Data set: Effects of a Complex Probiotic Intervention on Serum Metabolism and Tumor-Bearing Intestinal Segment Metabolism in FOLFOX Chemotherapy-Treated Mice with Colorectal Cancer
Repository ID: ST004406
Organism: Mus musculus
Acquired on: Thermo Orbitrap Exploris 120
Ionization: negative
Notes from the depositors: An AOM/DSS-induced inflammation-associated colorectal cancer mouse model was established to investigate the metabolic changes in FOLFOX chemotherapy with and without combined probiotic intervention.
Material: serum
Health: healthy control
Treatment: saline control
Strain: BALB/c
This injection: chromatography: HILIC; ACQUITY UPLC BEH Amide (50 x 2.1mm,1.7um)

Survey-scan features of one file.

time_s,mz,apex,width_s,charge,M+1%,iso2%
14,311.167,3.2e7,3,-,-,-
14,339.198,2.0e7,3,1,22,-
14,153.018,8.1e6,3,-,-,-
14,245.047,6.6e6,3,-,-,-
14,481.296,6.6e6,3,1,31,-
14,353.032,3.4e6,3,-,-,-
14,509.327,3.2e6,3,1,29,-
14,186.045,3.1e6,2,-,-,-
15,425.010,2.2e7,2,-,-,-
15,297.151,9.5e6,4,-,-,-
15,126.904,6.2e6,3,-,-,-
15,247.027,5.1e6,3,-,-,-
16,212.001,2.4e9,3,1,8,4
16,574.448,4.0e7,2,1,33,-
16,588.464,3.0e7,2,1,36,-
16,112.985,2.1e7,3,-,-,-
16,223.027,1.6e7,3,-,-,-
16,677.532,1.6e7,2,1,43,-
16,446.992,1.4e7,3,1,23,-
16,239.058,1.2e7,3,-,-,-
16,79.957,1.1e7,3,-,-,-
16,462.965,9.2e6,4,-,-,-
16,165.040,8.3e6,2,-,-,-
16,313.077,8.3e6,2,-,-,-
16,132.045,6.3e6,3,-,-,-
16,470.067,6.1e6,3,-,-,-
16,79.955,5.9e6,4,-,-,-
16,498.099,5.6e6,3,-,-,-
16,1010.753,5.0e6,3,1,62,-
16,627.518,4.2e6,2,-,-,-
16,297.045,4.0e6,2,-,-,-
16,701.532,2.8e6,2,-,-,-
16,206.996,2.5e6,2,-,-,-
16,653.298,6.1e7,3,1,39,9
16,602.443,4.4e7,3,-,-,-
16,425.162,2.1e7,3,1,26,-
16,616.459,1.9e7,3,-,-,-
16,217.016,1.2e7,3,-,-,-
16,675.517,9.8e6,2,-,-,-
16,205.159,7.4e6,3,-,-,-
16,653.532,6.9e6,2,-,-,-
16,141.016,5.5e6,5,-,-,-
16,1012.767,5.4e6,3,-,-,-
16,985.740,3.7e6,3,-,-,-
16,445.366,3.5e6,3,-,-,-
16,655.548,3.1e6,3,-,-,-
16,257.138,2.5e6,3,-,-,-
16,723.514,2.3e6,5,-,-,-
17,181.991,5.9e7,2,-,-,-
17,158.060,5.4e7,3,1,12,-
17,413.196,2.5e7,2,-,-,-
17,233.011,4.8e6,3,-,-,-
18,239.128,4.6e7,2,-,-,-
18,195.138,3.7e7,3,-,-,-
18,144.045,1.4e7,3,-,-,-
18,386.235,6.9e6,3,-,-,-
18,429.193,6.3e6,2,-,-,-
18,155.061,2.0e6,3,-,-,-
18,279.232,1.8e9,3,1,19,2
18,281.247,1.6e9,3,1,19,2
18,303.231,1.2e9,2,1,21,-
18,327.231,8.7e8,2,-,-,-
18,283.263,6.9e8,7,1,20,2
18,137.024,1.0e8,2,-,-,-
18,305.247,1.0e8,3,-,-,-
18,561.486,8.6e7,2,-,-,-
18,309.278,6.4e7,2,-,-,-
18,535.471,5.6e7,2,-,-,-
18,559.470,5.0e7,2,1,37,-
18,307.263,4.6e7,2,1,22,-
18,293.174,4.5e7,2,-,-,-
18,301.216,4.5e7,2,-,-,-
18,631.471,2.5e7,4,-,-,-
18,297.278,2.3e7,2,-,-,-
18,297.242,2.2e7,2,-,-,-
18,311.294,1.9e7,2,-,-,-
18,585.485,1.7e7,3,-,-,-
18,267.231,1.3e7,3,-,-,-
18,557.455,9.9e6,2,-,-,-
18,533.456,8.1e6,2,-,-,-
18,367.356,5.1e6,2,-,-,-
18,365.340,4.3e6,3,-,-,-
18,333.278,3.9e6,3,-,-,-
18,253.144,2.4e6,3,-,-,-
18,197.153,2.2e6,3,-,-,-
19,816.572,6.8e7,2,1,46,29
19,840.572,2.6e7,2,1,47,-
19,237.148,8.7e6,3,-,-,-
19,774.539,6.7e6,3,1,54,-
19,750.539,5.2e6,2,-,-,-
19,1037.792,4.5e6,4,-,-,-
19,157.122,4.0e6,2,-,-,-
19,777.560,2.0e6,2,1,74,-
20,844.602,3.2e7,3,-,-,-
20,819.547,7.2e6,3,1,55,-
20,847.577,6.3e6,2,-,-,-
20,146.965,2.5e6,5,-,-,-
21,1038.803,6.5e6,5,-,-,-
21,249.006,5.6e6,3,-,-,-
21,1066.833,3.7e6,4,1,56,-
21,337.234,3.4e6,6,-,-,-
21,429.284,3.4e6,5,-,-,-
21,1065.822,2.6e6,4,-,-,-
21,1088.818,2.5e6,5,1,65,-
21,363.249,2.5e6,5,-,-,-
21,361.234,2.4e6,5,-,-,-
22,254.980,3.9e7,2,-,-,-
22,375.219,7.0e6,4,1,26,-
22,379.250,4.3e6,4,1,20,-
22,1084.790,2.1e6,5,1,70,-
22,377.235,6.5e6,5,1,23,-
22,281.268,6.0e6,7,-,-,-
22,429.193,5.0e6,5,1,34,-
22,587.501,3.3e6,3,-,-,-
22,605.452,3.2e6,4,1,39,-
22,283.279,2.6e6,5,-,-,-
22,589.516,2.4e6,3,-,-,-
22,399.219,2.0e6,4,-,-,-
23,327.231,3.5e8,3,1,24,2
23,269.247,3.5e7,7,1,19,-
23,561.486,3.3e7,3,1,43,-
23,427.177,3.0e7,3,1,25,-
23,563.502,2.8e7,3,1,46,-
23,559.470,2.5e7,3,1,39,-
23,537.486,2.4e7,3,1,39,-
23,539.502,1.5e7,3,1,39,-
23,344.152,1.5e7,3,1,19,-
23,631.469,1.3e7,2,1,37,27
23,565.517,1.2e7,3,1,49,-
23,655.470,1.0e7,3,-,-,-
23,607.470,1.0e7,3,1,38,-
23,583.469,8.1e6,3,1,39,-
23,609.484,4.8e6,3,-,-,-
23,629.450,3.7e6,3,-,-,-
23,567.533,3.2e6,3,1,42,-
23,415.214,2.9e6,3,-,-,-
23,673.444,2.6e6,3,-,-,-
23,611.501,2.1e6,2,-,-,-
24,255.232,1.6e9,4,1,17,1
24,253.216,1.4e8,3,-,-,-
24,277.216,9.4e7,4,-,-,-
24,511.471,4.1e7,3,1,32,-
24,535.470,3.5e7,3,1,40,-
24,241.216,1.8e7,3,1,13,-
24,351.219,9.3e6,5,1,19,-
24,263.022,7.7e6,3,1,16,-
24,533.455,7.7e6,5,1,48,-
24,509.455,6.7e6,3,1,27,-
24,251.200,5.1e6,3,-,-,-
24,173.071,4.6e6,3,-,-,-
24,581.453,4.0e6,5,1,33,-
24,167.060,3.5e6,3,-,-,-
24,275.200,2.5e6,3,-,-,-
24,227.200,9.3e7,2,1,16,-
24,317.210,2.1e7,2,1,21,-
24,199.169,2.1e7,2,-,-,-
24,225.185,1.5e7,3,-,-,-
24,171.055,1.4e7,3,1,10,-
24,223.169,1.1e7,2,-,-,-
24,403.268,9.3e6,3,1,21,-
24,151.039,8.9e6,2,-,-,-
24,249.184,5.8e6,2,-,-,-
24,197.154,4.0e6,3,-,-,-
24,148.040,1.9e6,3,-,-,-
25,319.226,4.7e8,3,1,22,-
25,736.516,3.6e8,2,1,46,-
25,271.226,2.6e7,3,1,17,-
25,343.226,1.9e7,3,-,-,-
25,183.138,3.8e6,2,-,-,-
25,321.242,3.1e6,2,-,-,-
26,157.122,9.3e7,3,-,-,-
26,297.242,6.1e7,3,1,19,-
26,293.174,6.0e7,2,-,-,-
26,883.529,3.3e7,3,1,54,19
26,295.226,3.0e7,3,1,20,-
26,163.039,2.3e7,2,-,-,-
26,299.257,1.8e7,3,1,19,-
26,221.153,9.6e6,3,-,-,-
26,169.122,4.0e6,3,-,-,-
26,501.392,3.7e6,3,1,39,-
26,149.024,3.3e6,2,-,-,-
26,265.179,3.0e6,2,-,-,-
26,503.408,2.9e6,3,1,41,-
26,185.117,2.2e7,4,-,-,-
26,187.133,9.5e6,2,-,-,-
26,241.179,9.5e6,3,-,-,-
26,557.454,8.8e6,5,1,42,-
26,239.164,7.7e6,3,-,-,-
26,279.195,7.5e6,3,-,-,-
26,335.221,5.2e6,3,-,-,-
26,129.050,4.6e6,2,-,-,-
26,269.211,4.5e6,4,1,17,-
26,267.195,4.0e6,5,-,-,-
26,555.439,2.6e6,3,1,33,-
26,886.613,2.5e6,2,-,-,-
26,477.392,2.4e6,3,1,37,-
26,914.642,2.3e6,2,-,-,-
26,531.439,2.1e6,5,1,38,-
26,475.377,1.9e6,3,1,38,-
27,431.209,1.5e7,3,1,24,-
27,143.107,7.0e6,3,-,-,-
27,158.201,6.9e6,3,-,-,-
27,183.102,3.9e6,4,-,-,-
27,279.159,2.0e6,3,-,-,-
28,78.918,8.1e7,2,-,-,-
28,297.133,1.5e7,3,1,15,-
28,251.127,6.4e6,3,1,13,-
28,331.190,3.2e6,3,-,-,-
28,443.172,2.4e6,4,1,22,-
28,243.195,2.3e6,3,-,-,-
28,761.578,2.3e6,7,-,-,-
28,202.050,6.0e7,3,1,12,-
28,313.237,4.2e6,5,1,17,-
28,377.058,4.1e6,3,-,-,-
28,379.056,3.6e6,3,-,-,-
28,357.154,3.4e6,3,1,24,-
28,182.824,2.8e6,3,-,-,-
28,864.507,2.2e6,5,1,47,103
29,80.916,1.3e8,4,-,-,-
29,78.918,1.1e8,4,-,-,-
29,115.039,1.1e8,5,1,6,1
29,455.314,2.6e6,3,1,35,-
29,838.476,2.3e6,5,1,41,-
29,836.476,2.0e6,5,1,48,-
29,129.091,2.0e6,3,-,-,-
30,253.143,7.5e6,5,1,15,-
30,359.184,3.5e6,3,1,24,-
30,423.237,2.0e6,3,1,26,-
32,904.641,2.8e6,3,-,-,-
32,906.658,4.3e6,3,1,57,27
32,876.607,4.2e6,3,1,55,-
32,878.626,3.9e6,3,1,42,-
32,880.642,2.0e6,3,-,-,-
32,882.656,2.0e6,2,-,-,-
33,892.603,5.2e7,3,1,55,23
33,890.587,1.6e7,3,1,49,-
33,183.065,9.6e6,7,1,12,-
33,824.576,6.1e6,3,1,43,-
33,115.076,4.8e6,3,-,-,-
33,852.609,4.7e6,3,1,54,-
33,882.615,3.8e6,3,1,52,21
33,850.593,2.8e6,3,1,66,-
33,888.571,2.6e6,3,1,52,-
33,848.576,2.5e6,6,1,62,-
33,854.624,2.5e6,2,1,48,-
33,99.178,2.0e6,3,-,-,-
34,868.603,1.2e8,3,1,52,18
34,802.571,1.6e7,4,1,54,-
34,96.512,5.1e6,3,-,-,-
34,871.578,4.0e6,3,1,57,17
34,800.554,2.8e6,3,1,44,-
34,96.623,2.5e6,3,-,-,-
34,93.397,2.5e6,2,-,-,-
34,878.582,2.3e6,3,1,53,-
34,840.571,1.3e8,3,1,51,-
34,864.571,8.3e7,3,1,55,-
34,774.540,6.2e7,4,1,50,-
34,750.540,4.6e7,4,1,47,-
34,778.570,2.1e7,4,1,45,-
34,804.586,1.7e7,4,1,47,-
34,772.524,1.0e7,3,1,48,-
34,854.585,4.7e6,3,1,63,-
34,843.548,4.1e6,3,-,-,-
34,826.594,3.6e6,3,1,49,68
34,345.205,3.6e6,4,1,23,-
34,760.524,3.4e6,3,1,48,-
34,93.509,2.8e6,3,-,-,-
34,86.060,2.7e6,4,-,-,-
34,928.586,2.4e6,4,1,55,-
34,867.547,2.1e6,4,-,-,-
35,746.509,5.9e7,4,1,46,-
35,776.555,4.1e7,4,1,49,-
35,722.509,3.6e7,3,1,45,30
35,780.586,1.8e7,5,1,50,17
35,858.617,4.9e6,3,1,53,22
35,808.617,2.7e6,4,1,45,-
35,82.946,2.5e6,4,-,-,-
35,90.730,2.5e6,3,-,-,-
35,838.555,2.2e6,3,1,46,-
35,577.481,2.1e6,5,1,34,-
35,736.524,1.9e6,3,1,63,29
35,732.493,1.9e6,3,1,47,-
36,844.603,1.2e8,4,1,50,19
36,748.523,2.9e7,3,1,46,-
36,752.554,2.5e7,4,1,48,20
36,93.845,5.2e6,4,-,-,-
36,847.578,3.4e6,5,-,-,-
36,535.398,2.7e6,3,1,30,-
36,93.957,2.5e6,4,-,-,-
36,575.465,1.9e6,5,1,38,-
36,90.730,1.4e7,4,-,-,-
36,830.587,7.7e6,5,1,49,25
36,766.535,5.6e6,6,1,54,-
36,149.060,3.9e6,7,-,-,-
36,241.081,3.1e6,3,-,-,-
37,816.573,2.9e8,5,1,49,27
37,819.548,8.1e6,5,1,48,-
37,90.842,6.4e6,3,-,-,-
37,814.556,2.8e6,5,1,55,-
38,728.556,2.0e7,3,1,42,27
38,726.540,1.2e7,5,1,49,-
38,700.525,9.7e6,4,1,47,-
38,698.509,9.6e6,5,1,51,-
38,756.587,8.8e6,3,1,44,21
38,165.055,6.6e6,6,1,8,-
38,101.024,4.2e6,11,-,-,-
38,738.504,3.3e6,5,1,45,-
38,762.503,3.0e6,5,1,54,-
38,755.574,2.4e6,6,-,-,-
39,742.535,1.4e7,3,1,51,25
39,792.572,1.3e7,5,1,45,11
39,188.071,1.1e7,3,1,11,-
39,333.205,8.5e6,3,1,19,-
39,283.263,6.9e6,7,1,21,-
39,271.190,6.7e6,3,1,17,-
39,463.341,6.5e6,3,1,32,-
39,714.504,5.9e6,3,1,43,-
39,329.174,4.9e6,3,1,20,-
39,171.102,4.2e6,3,-,-,-
39,716.520,3.9e6,3,1,41,12
39,883.530,3.6e6,7,1,64,-
39,702.539,3.5e6,3,1,38,-
39,256.235,3.0e6,6,-,-,-
39,740.519,2.7e6,3,1,42,-
39,285.205,2.7e6,3,1,20,-
39,331.190,2.7e6,4,-,-,-
39,287.221,2.6e6,3,-,-,-
39,507.221,2.3e6,5,1,30,-
39,945.628,2.0e6,3,1,52,-
39,75.008,1.9e6,7,-,-,-
39,860.562,1.9e6,3,1,61,24
40,131.034,2.2e7,4,1,5,-
40,89.024,1.7e7,11,1,4,-
40,121.029,1.2e7,4,1,6,-
40,94.980,2.7e6,7,-,-,-
40,366.117,2.7e6,3,-,-,-
40,159.102,2.4e6,4,-,-,-
40,226.144,2.1e6,5,-,-,-
40,349.236,2.0e6,4,-,-,-
40,99.008,1.9e6,7,-,-,-
40,201.148,1.9e6,4,-,-,-
40,113.024,4.5e7,7,1,6,1
40,87.008,2.2e7,7,-,-,-
40,177.039,1.5e7,7,1,6,68
40,149.045,1.3e7,7,1,7,10
40,498.287,1.1e7,6,1,29,6
40,85.029,1.1e7,7,1,5,-
40,71.013,8.4e6,7,-,-,-
40,117.019,4.4e6,7,-,-,-
40,934.596,3.7e6,5,1,51,62
40,122.975,3.1e6,17,-,-,-
40,509.237,3.0e6,5,1,29,-
40,237.060,2.7e6,9,-,-,-
40,433.279,2.7e6,6,1,27,-
40,511.253,2.2e6,5,-,-,-
40,459.294,2.2e6,5,1,24,-
40,299.076,2.0e6,5,1,17,-
40,555.270,1.9e6,5,1,35,-
41,227.066,1.3e7,3,1,9,-
41,213.016,5.0e6,12,1,7,33
41,355.086,4.2e6,5,1,15,23
41,287.087,3.9e6,3,1,14,-
41,131.071,2.9e6,8,-,-,-
41,103.003,2.3e6,7,-,-,-
41,898.576,2.3e6,5,1,54,-
41,369.299,2.2e6,4,1,23,-
42,257.174,7.7e6,5,1,15,-
42,553.299,4.3e6,5,1,33,7
43,375.252,5.4e6,5,1,23,-
43,509.286,3.0e6,17,1,29,-
43,225.112,2.7e6,7,1,14,-
44,242.175,3.2e6,4,1,15,-
45,507.270,2.7e6,21,1,28,-
46,265.055,1.1e7,12,1,11,2
46,844.566,4.3e6,9,1,48,-
46,846.578,2.4e6,9,-,-,-
47,87.008,1.2e8,3,-,-,-
47,872.597,2.6e6,10,1,54,30
48,287.015,2.3e6,5,1,11,10
50,280.066,2.4e6,12,1,10,-
50,341.268,2.5e6,3,1,22,-
51,197.006,3.6e6,9,1,7,-
52,87.008,1.4e8,3,1,4,1
52,257.174,2.2e6,4,1,15,-
54,117.055,3.3e6,3,-,-,-
55,417.050,1.0e7,5,1,13,3
55,307.028,3.2e6,7,1,9,-
55,191.019,2.2e6,21,1,9,-
55,954.589,2.1e6,5,1,58,-
55,198.028,2.1e6,6,-,-,-
55,391.283,2.1e6,4,1,26,-
56,197.031,1.4e8,6,1,7,1
56,87.008,1.1e8,5,-,-,-
56,433.024,6.0e6,5,1,15,8
56,282.008,2.2e6,8,1,6,-
56,165.004,2.2e6,6,1,8,-
56,653.044,2.1e6,4,1,28,10
56,122.975,1.9e6,16,-,-,-
58,129.019,2.1e6,23,1,7,-
58,117.055,6.0e6,7,-,-,-
